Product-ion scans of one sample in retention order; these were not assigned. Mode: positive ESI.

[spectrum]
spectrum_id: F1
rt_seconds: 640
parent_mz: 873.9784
574.4921	0.31;
574.5939	0.44;
575.5056	0.77;
576.5068	1.00;
577.5162	0.41;
578.5303	0.23;
599.5030	0.31;
600.5104	0.67;
601.5208	0.39;
856.7476	0.39

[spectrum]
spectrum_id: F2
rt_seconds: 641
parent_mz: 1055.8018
116.9685	0.04;
195.0365	0.77;
196.0409	0.16;
197.0423	0.02;
1055.8048	1.00

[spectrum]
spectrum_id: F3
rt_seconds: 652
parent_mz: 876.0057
575.5015	0.45;
576.5037	0.95;
577.5153	0.59;
578.5207	0.76;
579.5280	0.11;
601.5172	0.39;
602.5198	1.00;
603.5338	0.14;
604.5410	0.10;
858.7584	0.13

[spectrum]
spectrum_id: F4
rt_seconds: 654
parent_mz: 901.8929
252.2659	0.07;
600.5056	0.10;
601.5166	0.45;
602.5205	1.00;
602.6223	0.57;
603.5355	0.34;
604.5389	0.61;
627.5334	0.08;
884.7748	0.28;
884.8701	0.14

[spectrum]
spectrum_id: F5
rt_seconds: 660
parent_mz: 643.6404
369.3519	0.62;
370.3556	1.00

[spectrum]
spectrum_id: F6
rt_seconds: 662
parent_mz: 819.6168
116.9696	0.06;
184.0700	0.03;
195.0361	1.00;
369.3526	0.07;
548.4770	0.03;
563.5491	0.06;
761.5872	0.16

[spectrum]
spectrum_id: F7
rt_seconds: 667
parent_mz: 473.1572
116.9678	0.13;
134.9792	0.03;
195.0361	0.76;
237.0837	1.00;
279.0936	0.12;
473.1618	0.14

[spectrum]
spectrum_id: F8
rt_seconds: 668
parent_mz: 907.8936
577.5170	0.12;
578.5213	0.21;
605.5494	0.53;
606.5530	1.00;
607.5648	0.31;
608.5677	0.62;
633.5792	0.12;
634.5837	0.28

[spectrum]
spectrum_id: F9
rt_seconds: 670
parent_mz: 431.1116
116.9682	0.15;
195.0364	0.68;
237.0835	1.00;
431.1085	0.08

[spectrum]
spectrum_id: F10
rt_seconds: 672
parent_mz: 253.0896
59.0635	0.42;
116.9688	0.69;
134.9791	0.07;
195.0371	1.00;
253.0916	0.12

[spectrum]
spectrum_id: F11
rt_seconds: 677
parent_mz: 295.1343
116.9684	0.52;
134.9786	0.06;
195.0365	0.92;
237.0831	1.00;
295.1364	0.04

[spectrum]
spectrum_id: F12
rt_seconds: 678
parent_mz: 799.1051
217.0190	0.53;
411.0465	1.00;
605.0740	0.36;
799.1038	0.19

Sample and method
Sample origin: Homo sapiens
Run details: clinical group: healthy control; material: fasted plasma; method: positive mode QTOF
Dataset: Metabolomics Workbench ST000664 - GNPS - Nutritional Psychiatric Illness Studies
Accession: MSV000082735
